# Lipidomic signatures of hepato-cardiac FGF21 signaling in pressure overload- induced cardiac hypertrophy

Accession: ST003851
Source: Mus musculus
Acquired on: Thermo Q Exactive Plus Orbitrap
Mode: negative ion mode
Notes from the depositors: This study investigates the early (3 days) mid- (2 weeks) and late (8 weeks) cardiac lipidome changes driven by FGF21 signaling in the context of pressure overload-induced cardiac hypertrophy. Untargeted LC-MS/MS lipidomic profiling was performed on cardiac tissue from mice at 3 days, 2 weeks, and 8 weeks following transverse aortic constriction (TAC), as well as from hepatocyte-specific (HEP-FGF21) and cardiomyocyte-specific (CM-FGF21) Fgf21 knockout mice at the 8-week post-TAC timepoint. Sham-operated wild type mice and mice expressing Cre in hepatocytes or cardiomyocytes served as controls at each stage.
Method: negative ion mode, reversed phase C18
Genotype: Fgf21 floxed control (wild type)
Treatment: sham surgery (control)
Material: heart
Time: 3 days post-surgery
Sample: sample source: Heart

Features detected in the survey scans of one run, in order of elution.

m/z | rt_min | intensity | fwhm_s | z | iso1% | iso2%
221.081 | 0.68 | 1.2e5 | 8 | - | - | -
190.887 | 0.68 | 1.1e5 | 9 | - | - | -
202.939 | 0.68 | 9.8e4 | 18 | - | - | -
188.887 | 0.68 | 7.5e4 | 9 | - | - | -
420.890 | 0.68 | 7.4e4 | 8 | - | - | -
306.910 | 0.69 | 2.0e5 | 14 | - | - | -
253.050 | 0.69 | 1.6e5 | 6 | - | - | -
199.864 | 0.69 | 1.1e5 | 18 | - | - | -
173.117 | 0.69 | 6.4e4 | 8 | - | - | -
256.906 | 0.71 | 2.8e5 | 19 | - | - | -
253.144 | 0.71 | 1.1e5 | 6 | - | - | -
181.973 | 0.71 | 6.8e4 | 4 | - | - | -
267.197 | 0.72 | 1.3e5 | 4 | - | - | -
241.181 | 0.72 | 8.3e4 | 5 | - | - | -
269.046 | 0.72 | 7.9e4 | 5 | - | - | -
214.050 | 0.72 | 7.6e4 | 5 | - | - | -
220.146 | 0.74 | 2.9e5 | 5 | - | - | -
407.157 | 0.74 | 1.6e5 | 4 | - | - | -
223.170 | 0.74 | 1.2e5 | 5 | - | - | -
456.297 | 0.74 | 9.4e4 | 7 | - | - | -
199.169 | 0.74 | 8.9e4 | 6 | - | - | -
202.858 | 0.74 | 7.9e4 | 16 | - | - | -
241.144 | 0.74 | 7.9e4 | 8 | - | - | -
387.287 | 0.75 | 1.0e5 | 4 | - | - | -
376.099 | 0.75 | 6.9e4 | 5 | - | - | -
203.857 | 0.76 | 6.7e4 | 20 | - | - | -
218.988 | 0.77 | 1.0e5 | 16 | - | - | -
299.876 | 0.77 | 9.3e4 | 13 | - | - | -
213.149 | 0.77 | 6.5e4 | 6 | - | - | -
373.143 | 0.77 | 6.2e4 | 5 | - | - | -
311.164 | 0.78 | 1.7e5 | 7 | - | - | -
194.081 | 0.78 | 1.2e5 | 7 | - | - | -
432.297 | 0.78 | 7.4e4 | 5 | - | - | -
200.851 | 0.79 | 2.0e5 | 20 | - | - | -
243.196 | 0.79 | 1.5e5 | 6 | 1 | 16 | -
225.185 | 0.81 | 1.7e5 | 6 | 1 | 17 | -
388.156 | 0.81 | 1.5e5 | 6 | - | - | -
555.273 | 0.81 | 7.7e4 | 6 | - | - | -
309.175 | 0.81 | 7.2e4 | 5 | - | - | -
394.297 | 0.81 | 6.6e4 | 5 | - | - | -
161.912 | 0.82 | 1.2e5 | 18 | - | - | -
300.784 | 0.82 | 1.1e5 | 11 | - | - | -
458.313 | 0.83 | 1.1e5 | 5 | 1 | 26 | -
208.097 | 0.83 | 8.7e4 | 4 | - | - | -
269.212 | 0.84 | 1.4e5 | 6 | - | - | -
234.820 | 0.84 | 1.2e5 | 15 | - | - | -
197.856 | 0.84 | 8.9e4 | 18 | - | - | -
353.201 | 0.84 | 7.7e4 | 7 | - | - | -
251.202 | 0.85 | 2.5e5 | 6 | 1 | 19 | -
239.165 | 0.85 | 2.3e5 | 5 | 1 | 13 | -
440.302 | 0.85 | 1.3e5 | 6 | - | - | -
277.875 | 0.87 | 9.6e4 | 28 | - | - | -
157.900 | 0.87 | 8.0e4 | 36 | - | - | -
417.876 | 0.87 | 7.7e4 | 9 | 1 | 40 | -
299.777 | 0.87 | 6.7e4 | 8 | - | - | -
219.832 | 0.88 | 1.5e5 | 32 | - | - | -
562.316 | 0.88 | 1.3e5 | 7 | 1 | 36 | -
401.881 | 0.89 | 2.0e5 | 27 | - | - | -
218.988 | 0.90 | 1.6e5 | 28 | - | - | -
349.014 | 0.90 | 7.3e4 | 14 | - | - | -
233.154 | 0.91 | 2.0e5 | 7 | 1 | 27 | -
726.311 | 0.91 | 1.3e5 | 6 | 1 | 63 | -
293.180 | 0.91 | 9.3e4 | 6 | - | - | -
227.201 | 0.93 | 2.1e5 | 7 | 1 | 17 | -
552.310 | 0.93 | 1.7e5 | 6 | 1 | 27 | -
297.879 | 0.93 | 1.3e5 | 12 | - | - | -
761.260 | 0.93 | 1.2e5 | 5 | 1 | 46 | -
324.898 | 0.93 | 1.1e5 | 22 | - | - | -
301.012 | 0.93 | 8.8e4 | 5 | - | - | -
760.262 | 0.93 | 7.6e4 | 6 | - | - | -
307.002 | 0.93 | 7.2e4 | 24 | - | - | -
230.988 | 0.94 | 7.3e4 | 7 | - | - | -
673.208 | 0.95 | 1.2e5 | 5 | - | - | -
343.228 | 0.95 | 1.1e5 | 6 | - | - | -
416.302 | 0.96 | 1.6e5 | 5 | - | - | -
339.009 | 0.96 | 1.0e5 | 24 | - | - | -
327.234 | 0.96 | 8.5e4 | 7 | - | - | -
447.028 | 0.96 | 8.3e4 | 12 | - | - | -
638.260 | 0.96 | 7.6e4 | 5 | - | - | -
241.181 | 0.97 | 1.4e5 | 5 | - | - | -
183.855 | 0.97 | 9.4e4 | 11 | - | - | -
212.997 | 0.97 | 9.0e4 | 28 | - | - | -
301.956 | 0.97 | 8.4e4 | 13 | - | - | -
288.904 | 0.97 | 6.9e4 | 26 | - | - | -
463.023 | 0.97 | 6.6e4 | 16 | - | - | -
249.016 | 0.97 | 6.3e4 | 16 | - | - | -
460.329 | 0.99 | 2.5e5 | 5 | 1 | 23 | -
229.861 | 0.99 | 1.7e5 | 37 | - | - | -
216.845 | 0.99 | 8.2e4 | 37 | - | - | -
538.316 | 1.00 | 2.4e5 | 8 | 1 | 30 | -
253.217 | 1.00 | 1.5e5 | 7 | - | - | -
319.228 | 1.01 | 2.1e5 | 6 | - | - | -
332.827 | 1.01 | 1.4e5 | 38 | - | - | -
267.197 | 1.01 | 1.1e5 | 5 | - | - | -
442.318 | 1.01 | 1.1e5 | 6 | - | - | -
556.326 | 1.01 | 8.4e4 | 4 | - | - | -
245.004 | 1.01 | 7.6e4 | 18 | - | - | -
230.988 | 1.01 | 6.4e4 | 9 | - | - | -
492.334 | 1.03 | 9.0e4 | 5 | - | - | -
322.798 | 1.03 | 7.1e4 | 21 | - | - | -
650.283 | 1.03 | 6.3e4 | 12 | - | - | -
713.260 | 1.04 | 9.4e4 | 9 | 1 | 48 | -
297.244 | 1.05 | 2.5e5 | 7 | - | - | -
504.310 | 1.05 | 1.6e5 | 9 | - | - | -
303.233 | 1.05 | 1.1e5 | 6 | - | - | -
712.262 | 1.05 | 1.0e5 | 9 | - | - | -
678.311 | 1.05 | 9.3e4 | 8 | - | - | -
417.017 | 1.05 | 7.3e4 | 41 | - | - | -
527.298 | 1.05 | 6.5e4 | 10 | - | - | -
279.233 | 1.06 | 2.7e5 | 6 | 1 | 19 | -
486.344 | 1.06 | 2.4e5 | 7 | 1 | 29 | -
526.315 | 1.06 | 1.6e5 | 6 | 1 | 31 | -
468.333 | 1.07 | 2.5e5 | 6 | 1 | 27 | -
514.320 | 1.08 | 1.0e5 | 8 | - | - | -
349.817 | 1.10 | 7.1e4 | 22 | - | - | -
250.145 | 1.11 | 1.4e5 | 6 | - | - | -
402.881 | 1.11 | 7.8e4 | 22 | - | - | -
526.294 | 1.14 | 1.8e5 | 11 | - | - | -
249.150 | 1.14 | 1.0e5 | 5 | - | - | -
283.782 | 1.14 | 7.3e4 | 24 | - | - | -
245.004 | 1.14 | 6.2e4 | 4 | - | - | -
552.332 | 1.15 | 6.4e4 | 6 | - | - | -
189.007 | 1.21 | 1.2e5 | 36 | - | - | -
222.884 | 1.21 | 8.7e4 | 4 | - | - | -
220.887 | 1.22 | 8.4e4 | 4 | - | - | -
171.006 | 1.22 | 8.3e4 | 12 | - | - | -
298.996 | 1.22 | 7.1e4 | 19 | - | - | -
230.988 | 1.22 | 6.9e4 | 7 | - | - | -
431.016 | 1.22 | 6.5e4 | 16 | - | - | -
959.612 | 1.22 | 6.4e4 | 3 | - | - | -
286.996 | 1.22 | 6.4e4 | 15 | - | - | -
429.037 | 1.22 | 6.4e4 | 18 | - | - | -
321.220 | 1.23 | 1.8e5 | 8 | - | - | -
170.986 | 1.23 | 1.8e5 | 27 | - | - | -
188.997 | 1.23 | 1.7e5 | 44 | - | - | -
460.284 | 1.23 | 1.1e5 | 7 | - | - | -
287.013 | 1.23 | 7.9e4 | 9 | - | - | -
601.030 | 1.23 | 7.8e4 | 12 | - | - | -
399.010 | 1.23 | 6.5e4 | 20 | - | - | -
367.021 | 1.23 | 6.4e4 | 6 | - | - | -
190.993 | 1.23 | 6.3e4 | 26 | - | - | -
340.860 | 1.25 | 1.0e5 | 10 | - | - | -
670.289 | 1.25 | 9.1e4 | 7 | - | - | -
479.034 | 1.25 | 8.0e4 | 10 | - | - | -
497.025 | 1.25 | 8.0e4 | 8 | - | - | -
257.005 | 1.25 | 7.5e4 | 14 | - | - | -
269.212 | 1.25 | 7.2e4 | 7 | - | - | -
281.006 | 1.25 | 6.7e4 | 52 | - | - | -
533.043 | 1.25 | 6.4e4 | 10 | - | - | -
480.300 | 1.26 | 2.4e5 | 6 | 1 | 29 | -
209.004 | 1.26 | 1.1e5 | 10 | - | - | -
314.861 | 1.26 | 9.5e4 | 10 | - | - | -
791.185 | 1.26 | 9.4e4 | 8 | - | - | -
289.012 | 1.26 | 8.2e4 | 12 | - | - | -
333.019 | 1.26 | 7.3e4 | 14 | - | - | -
413.006 | 1.26 | 6.6e4 | 21 | - | - | -
221.004 | 1.26 | 6.5e4 | 20 | - | - | -
180.991 | 1.26 | 6.5e4 | 12 | - | - | -
191.013 | 1.26 | 6.4e4 | 6 | - | - | -
260.999 | 1.26 | 6.3e4 | 6 | - | - | -
444.334 | 1.27 | 2.6e5 | 7 | 1 | 34 | -
792.183 | 1.27 | 1.2e5 | 8 | - | - | -
415.021 | 1.27 | 1.1e5 | 12 | - | - | -
469.029 | 1.27 | 9.3e4 | 8 | - | - | -
383.015 | 1.27 | 8.8e4 | 13 | - | - | -
455.015 | 1.27 | 7.2e4 | 12 | - | - | -
188.092 | 1.27 | 6.8e4 | 9 | - | - | -
531.010 | 1.27 | 6.6e4 | 12 | - | - | -
255.006 | 1.27 | 6.5e4 | 16 | - | - | -
624.352 | 1.28 | 2.5e5 | 9 | 1 | 23 | -
608.319 | 1.28 | 1.2e5 | 8 | 1 | 36 | -
186.998 | 1.28 | 1.1e5 | 15 | - | - | -
355.020 | 1.28 | 1.1e5 | 12 | - | - | -
392.839 | 1.28 | 9.0e4 | 6 | - | - | -
264.161 | 1.28 | 9.0e4 | 8 | - | - | -
223.019 | 1.28 | 7.6e4 | 11 | - | - | -
365.025 | 1.28 | 7.5e4 | 11 | - | - | -
321.018 | 1.28 | 7.3e4 | 15 | - | - | -
256.985 | 1.28 | 6.7e4 | 30 | - | - | -
569.024 | 1.28 | 6.2e4 | 7 | - | - | -
152.996 | 1.29 | 1.3e5 | 10 | - | - | -
194.988 | 1.29 | 1.2e5 | 12 | - | - | -
530.303 | 1.29 | 1.2e5 | 7 | - | - | -
273.017 | 1.29 | 9.3e4 | 15 | - | - | -
341.004 | 1.29 | 9.0e4 | 16 | - | - | -
305.023 | 1.29 | 7.9e4 | 15 | - | - | -
643.254 | 1.29 | 7.8e4 | 7 | - | - | -
487.021 | 1.29 | 7.8e4 | 15 | - | - | -
437.023 | 1.29 | 7.5e4 | 16 | - | - | -
1061.680 | 1.29 | 7.2e4 | 8 | 1 | 78 | -
332.998 | 1.29 | 7.0e4 | 31 | - | - | -
529.031 | 1.29 | 7.0e4 | 23 | - | - | -
515.052 | 1.29 | 6.9e4 | 10 | - | - | -
525.019 | 1.29 | 6.4e4 | 12 | - | - | -
248.999 | 1.29 | 6.3e4 | 36 | - | - | -
218.988 | 1.30 | 1.4e5 | 34 | - | - | -
308.998 | 1.30 | 8.6e4 | 12 | - | - | -
385.031 | 1.30 | 7.5e4 | 13 | - | - | -
423.008 | 1.30 | 7.2e4 | 5 | - | - | -
337.030 | 1.30 | 6.9e4 | 19 | - | - | -
527.035 | 1.30 | 6.8e4 | 9 | - | - | -
260.999 | 1.30 | 6.6e4 | 7 | - | - | -
331.829 | 1.30 | 6.3e4 | 12 | - | - | -
465.018 | 1.31 | 8.9e4 | 15 | - | - | -
536.300 | 1.31 | 6.5e4 | 6 | - | - | -
299.259 | 1.32 | 1.2e5 | 7 | - | - | -
592.363 | 1.32 | 1.1e5 | 10 | - | - | -
295.228 | 1.32 | 1.1e5 | 6 | - | - | -
351.009 | 1.32 | 9.3e4 | 15 | - | - | -
256.955 | 1.32 | 8.1e4 | 68 | - | - | -
212.997 | 1.32 | 7.7e4 | 14 | - | - | -
387.027 | 1.32 | 7.5e4 | 17 | - | - | -
506.325 | 1.32 | 6.7e4 | 7 | - | - | -
481.013 | 1.32 | 6.7e4 | 13 | - | - | -
470.349 | 1.33 | 2.3e5 | 8 | 1 | 28 | -
488.360 | 1.34 | 1.6e5 | 7 | 1 | 28 | -
390.269 | 1.34 | 9.0e4 | 6 | - | - | -
281.249 | 1.36 | 2.2e5 | 7 | - | - | -
322.798 | 1.36 | 6.3e4 | 26 | - | - | -
584.358 | 1.38 | 1.5e5 | 8 | 1 | 34 | -
219.832 | 1.38 | 1.2e5 | 27 | - | - | -
349.817 | 1.38 | 8.7e4 | 25 | - | - | -
450.359 | 1.41 | 1.6e5 | 7 | - | - | -
684.410 | 1.43 | 1.3e5 | 7 | 1 | 36 | -
200.851 | 1.44 | 1.8e5 | 25 | - | - | -
197.856 | 1.44 | 8.3e4 | 26 | - | - | -
283.782 | 1.49 | 7.3e4 | 24 | - | - | -
260.899 | 1.50 | 1.1e5 | 24 | - | - | -
242.906 | 1.51 | 8.4e4 | 24 | - | - | -
212.997 | 1.51 | 6.7e4 | 16 | - | - | -
259.904 | 1.53 | 7.1e4 | 16 | - | - | -
466.294 | 1.59 | 9.4e4 | 7 | - | - | -
456.833 | 1.59 | 6.7e4 | 26 | - | - | -
202.858 | 1.60 | 7.0e4 | 25 | - | - | -
220.887 | 1.63 | 9.1e4 | 4 | - | - | -
401.143 | 1.64 | 1.1e5 | 6 | - | - | -
234.820 | 1.67 | 8.8e4 | 17 | - | - | -
161.912 | 1.69 | 1.3e5 | 27 | - | - | -
417.876 | 1.69 | 9.4e4 | 22 | 1 | 34 | -
300.785 | 1.69 | 8.5e4 | 19 | - | - | -
256.906 | 1.71 | 2.1e5 | 26 | - | - | -
277.875 | 1.71 | 7.4e4 | 27 | - | - | -
446.804 | 1.71 | 6.4e4 | 24 | - | - | -
401.881 | 1.72 | 2.0e5 | 26 | 1 | 35 | -
377.143 | 1.72 | 7.3e4 | 4 | - | - | -
820.215 | 1.75 | 1.7e5 | 9 | 1 | 56 | -
508.331 | 1.76 | 1.5e5 | 3 | - | - | -
343.853 | 1.76 | 1.1e5 | 13 | - | - | -
212.997 | 1.76 | 9.9e4 | 6 | - | - | -
719.294 | 1.76 | 8.4e4 | 7 | - | - | -
698.321 | 1.76 | 7.4e4 | 8 | - | - | -
406.146 | 1.76 | 7.1e4 | 5 | - | - | -
305.003 | 1.76 | 7.0e4 | 24 | - | - | -
307.907 | 1.76 | 6.3e4 | 12 | - | - | -
341.858 | 1.77 | 2.8e5 | 25 | - | - | -
683.343 | 1.77 | 1.3e5 | 8 | - | - | -
465.018 | 1.77 | 7.9e4 | 25 | - | - | -
671.286 | 1.77 | 7.5e4 | 8 | - | - | -
413.026 | 1.77 | 6.9e4 | 26 | - | - | -
585.352 | 1.77 | 6.7e4 | 7 | - | - | -
173.925 | 1.78 | 1.7e5 | 15 | - | - | -
636.350 | 1.78 | 1.3e5 | 9 | 1 | 42 | -
353.025 | 1.78 | 7.5e4 | 26 | - | - | -
511.040 | 1.78 | 6.6e4 | 24 | - | - | -
819.217 | 1.79 | 1.2e5 | 9 | - | - | -
340.860 | 1.79 | 9.8e4 | 12 | - | - | -
333.019 | 1.79 | 8.9e4 | 12 | - | - | -
392.838 | 1.79 | 8.0e4 | 9 | - | - | -
558.334 | 1.80 | 1.3e5 | 8 | - | - | -
220.887 | 1.80 | 1.2e5 | 4 | - | - | -
229.009 | 1.80 | 8.7e4 | 14 | - | - | -
447.028 | 1.80 | 7.4e4 | 27 | - | - | -
561.037 | 1.80 | 6.9e4 | 24 | - | - | -
222.884 | 1.80 | 6.6e4 | 7 | - | - | -
347.014 | 1.80 | 6.3e4 | 24 | - | - | -
283.265 | 1.82 | 1.4e5 | 8 | 1 | 20 | -
349.014 | 1.82 | 7.2e4 | 13 | - | - | -
185.002 | 1.82 | 7.1e4 | 27 | - | - | -
232.984 | 1.82 | 6.7e4 | 8 | - | - | -
415.002 | 1.82 | 6.6e4 | 12 | - | - | -
467.014 | 1.82 | 6.4e4 | 24 | - | - | -
501.036 | 1.82 | 6.3e4 | 26 | - | - | -
472.365 | 1.83 | 1.9e5 | 8 | 1 | 30 | -
652.384 | 1.83 | 1.4e5 | 14 | 1 | 37 | -
508.332 | 1.83 | 1.3e5 | 5 | - | - | -
214.993 | 1.83 | 9.7e4 | 35 | - | - | -
547.022 | 1.83 | 7.2e4 | 15 | - | - | -
543.047 | 1.83 | 6.9e4 | 12 | - | - | -
643.041 | 1.83 | 6.5e4 | 23 | - | - | -
336.994 | 1.83 | 6.5e4 | 24 | - | - | -
509.024 | 1.83 | 6.4e4 | 24 | - | - | -
551.034 | 1.84 | 6.8e4 | 25 | - | - | -
391.002 | 1.84 | 6.6e4 | 16 | - | - | -
594.378 | 1.85 | 1.3e5 | 8 | 1 | 41 | -
301.956 | 1.85 | 9.7e4 | 7 | - | - | -
433.012 | 1.85 | 8.8e4 | 26 | - | - | -
403.021 | 1.85 | 8.4e4 | 26 | - | - | -
611.034 | 1.85 | 6.6e4 | 24 | - | - | -
230.988 | 1.86 | 9.0e4 | 17 | - | - | -
629.239 | 1.86 | 8.7e4 | 6 | - | - | -
567.028 | 1.86 | 7.5e4 | 14 | - | - | -
195.007 | 1.86 | 6.3e4 | 15 | - | - | -
401.881 | 1.87 | 2.6e5 | 6 | 1 | 33 | -
472.156 | 1.87 | 8.8e4 | 6 | - | - | -
245.004 | 1.87 | 8.3e4 | 7 | - | - | -
1003.675 | 1.87 | 7.1e4 | 5 | 1 | 44 | -
515.015 | 1.87 | 6.8e4 | 24 | - | - | -
570.139 | 1.88 | 1.6e5 | 5 | 1 | 38 | -
564.331 | 1.88 | 1.2e5 | 15 | 1 | 41 | -
219.832 | 1.88 | 1.1e5 | 9 | - | - | -
625.090 | 1.88 | 6.7e4 | 4 | - | - | -
200.851 | 1.89 | 1.3e5 | 9 | - | - | -
202.939 | 1.89 | 7.6e4 | 14 | - | - | -
220.887 | 1.93 | 1.5e5 | 3 | - | - | -
222.884 | 1.93 | 9.5e4 | 4 | - | - | -
226.994 | 1.98 | 1.4e5 | 24 | - | - | -
209.004 | 1.98 | 1.3e5 | 10 | - | - | -
373.011 | 1.98 | 1.1e5 | 9 | - | - | -
369.000 | 1.98 | 8.0e4 | 18 | - | - | -
446.804 | 1.98 | 6.8e4 | 64 | - | - | -
259.001 | 1.99 | 1.6e5 | 23 | - | - | -
212.997 | 1.99 | 1.0e5 | 7 | - | - | -
405.017 | 1.99 | 1.0e5 | 23 | - | - | -
180.988 | 1.99 | 9.0e4 | 37 | - | - | -
337.030 | 1.99 | 8.9e4 | 10 | - | - | -
186.998 | 1.99 | 8.6e4 | 23 | - | - | -
383.015 | 1.99 | 8.5e4 | 10 | - | - | -
503.155 | 1.99 | 7.5e4 | 7 | - | - | -
445.012 | 1.99 | 6.6e4 | 28 | - | - | -
667.533 | 2.00 | 2.0e5 | 5 | 1 | 40 | -
486.193 | 2.00 | 1.5e5 | 7 | - | - | -
429.196 | 2.00 | 1.1e5 | 6 | - | - | -
319.003 | 2.00 | 8.2e4 | 26 | - | - | -
419.033 | 2.00 | 7.7e4 | 8 | - | - | -
423.008 | 2.00 | 7.3e4 | 24 | - | - | -
245.004 | 2.00 | 7.1e4 | 7 | - | - | -
255.026 | 2.00 | 6.6e4 | 8 | - | - | -
159.978 | 2.01 | 1.8e5 | 17 | - | - | -
355.020 | 2.01 | 1.3e5 | 10 | - | - | -
479.034 | 2.01 | 7.4e4 | 24 | - | - | -
281.006 | 2.01 | 7.3e4 | 18 | - | - | -
154.991 | 2.01 | 7.3e4 | 24 | - | - | -
365.025 | 2.01 | 7.0e4 | 24 | - | - | -
223.019 | 2.02 | 7.0e4 | 10 | - | - | -
273.017 | 2.03 | 1.2e5 | 10 | - | - | -
197.002 | 2.03 | 8.8e4 | 27 | - | - | -
192.988 | 2.03 | 8.2e4 | 35 | - | - | -
241.010 | 2.04 | 1.5e5 | 24 | - | - | -
291.008 | 2.04 | 1.3e5 | 10 | - | - | -
401.006 | 2.04 | 9.1e4 | 20 | - | - | -
267.006 | 2.04 | 9.1e4 | 14 | - | - | -
162.998 | 2.04 | 8.5e4 | 11 | - | - | -
245.004 | 2.04 | 8.3e4 | 3 | - | - | -
469.030 | 2.04 | 7.4e4 | 24 | - | - | -
276.992 | 2.04 | 7.3e4 | 10 | - | - | -
487.021 | 2.04 | 7.2e4 | 25 | - | - | -
295.001 | 2.04 | 7.2e4 | 25 | - | - | -
412.193 | 2.04 | 7.1e4 | 7 | - | - | -
435.027 | 2.04 | 7.0e4 | 27 | - | - | -
387.027 | 2.05 | 1.0e5 | 22 | - | - | -
579.028 | 2.05 | 7.3e4 | 27 | - | - | -
451.039 | 2.05 | 6.7e4 | 22 | - | - | -
519.027 | 2.05 | 6.3e4 | 25 | - | - | -
323.014 | 2.06 | 1.2e5 | 24 | - | - | -
303.233 | 2.06 | 1.0e5 | 7 | - | - | -
305.023 | 2.06 | 7.5e4 | 25 | - | - | -
369.036 | 2.06 | 6.2e4 | 24 | - | - | -
341.004 | 2.07 | 1.3e5 | 24 | - | - | -
230.988 | 2.07 | 7.5e4 | 9 | - | - | -
240.990 | 2.07 | 7.4e4 | 28 | - | - | -
301.012 | 2.07 | 7.1e4 | 14 | - | - | -
432.162 | 2.09 | 1.2e5 | 7 | - | - | -
219.832 | 2.13 | 1.0e5 | 48 | - | - | -
401.881 | 2.16 | 1.6e5 | 49 | 1 | 40 | -
287.904 | 2.16 | 1.4e5 | 50 | - | - | -
429.174 | 2.16 | 1.3e5 | 6 | - | - | -
554.383 | 2.17 | 1.6e5 | 8 | 1 | 29 | -
158.892 | 2.21 | 6.9e4 | 25 | - | - | -
190.887 | 2.22 | 6.9e4 | 20 | - | - | -
421.012 | 2.22 | 6.8e4 | 10 | - | - | -
245.004 | 2.22 | 6.5e4 | 15 | - | - | -
681.039 | 2.23 | 6.6e4 | 7 | - | - | -
164.894 | 2.23 | 6.5e4 | 35 | - | - | -
522.139 | 2.24 | 1.3e5 | 7 | 1 | 37 | -
456.833 | 2.24 | 9.2e4 | 65 | - | - | -
202.939 | 2.24 | 7.8e4 | 18 | - | - | -
279.233 | 2.25 | 8.2e4 | 7 | - | - | -
201.940 | 2.25 | 7.2e4 | 23 | - | - | -
198.941 | 2.25 | 6.2e4 | 15 | - | - | -
424.157 | 2.26 | 1.3e5 | 6 | - | - | -
212.997 | 2.26 | 7.9e4 | 27 | - | - | -
377.165 | 2.26 | 6.3e4 | 5 | - | - | -
466.331 | 2.30 | 8.3e4 | 9 | 1 | 30 | -
229.861 | 2.31 | 8.1e4 | 49 | - | - | -
299.777 | 2.33 | 7.5e4 | 44 | - | - | -
197.856 | 2.54 | 8.3e4 | 48 | - | - | -
200.851 | 2.55 | 1.7e5 | 49 | - | - | -
234.820 | 2.61 | 1.0e5 | 49 | - | - | -
417.876 | 2.61 | 8.7e4 | 44 | - | - | -
596.394 | 2.64 | 2.2e5 | 9 | 1 | 29 | 8
